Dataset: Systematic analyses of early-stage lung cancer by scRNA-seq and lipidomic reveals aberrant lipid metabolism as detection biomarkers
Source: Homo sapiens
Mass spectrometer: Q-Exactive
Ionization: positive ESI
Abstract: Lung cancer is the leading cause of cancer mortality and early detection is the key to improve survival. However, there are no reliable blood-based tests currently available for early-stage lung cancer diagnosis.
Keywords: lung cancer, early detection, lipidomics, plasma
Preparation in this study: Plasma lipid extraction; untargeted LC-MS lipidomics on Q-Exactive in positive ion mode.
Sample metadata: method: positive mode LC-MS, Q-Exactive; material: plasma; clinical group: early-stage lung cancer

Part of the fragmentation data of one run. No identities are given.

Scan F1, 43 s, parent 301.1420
91.929  2
102.092  2
103.076  1
106.066  5
233.278  1
236.987  2
284.095  1
301.142  100

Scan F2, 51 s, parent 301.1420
53.001  1
68.073  1
91.928  1
91.933  5
93.058  2
97.959  1
106.066  5
173.972  1
180.122  1
182.128  1
222.084  1
301.142  100

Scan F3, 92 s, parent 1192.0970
91.932  11
165.868  7
177.043  69
179.041  39
181.037  8
283.050  57
285.048  100
287.044  37
336.054  59
338.049  94
340.049  54
389.056  7
391.053  41
393.053  27
442.059  8
444.058  35
446.053  47
709.070  32
711.068  89
712.065  14
713.068  86
742.231  7
763.801  7
776.977  8
790.468  7
817.077  25
819.070  51
821.066  10

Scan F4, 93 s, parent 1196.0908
91.928  25
91.934  17
177.044  58
179.041  62
181.037  14
283.050  41
285.047  97
287.045  60
289.042  14
336.053  28
338.050  100
340.047  85
342.045  43
391.054  27
393.050  45
395.047  14
397.047  10
444.058  30
446.054  48
448.050  33
711.070  41
713.071  72
714.060  25
715.064  87
717.062  25
819.074  12
821.064  32
823.064  27

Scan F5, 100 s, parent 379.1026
59.061  100
60.056  27
88.113  45

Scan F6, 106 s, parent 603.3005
59.061  6
171.084  37
304.157  5
305.157  100
306.160  10
323.169  6

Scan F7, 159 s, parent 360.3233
59.061  100
129.019  44
185.081  21

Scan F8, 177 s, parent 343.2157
59.061  100
105.034  5
301.141  35
302.145  12

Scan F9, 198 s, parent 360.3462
59.061  53
68.998  4
88.076  4
91.927  5
91.933  19
111.008  5
129.019  100
139.003  4
157.013  6
185.081  48
259.154  6
298.311  19
360.347  49

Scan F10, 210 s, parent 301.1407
56.004  3
71.042  3
91.933  13
102.092  7
106.066  16
301.142  100

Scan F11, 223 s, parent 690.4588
91.933  11
203.107  22
259.170  100
260.173  9

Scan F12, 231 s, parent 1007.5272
91.929  7
91.934  8
104.108  15
184.074  23
194.151  5
206.175  4
301.322  4
459.080  5
523.247  100
524.256  11
628.877  5
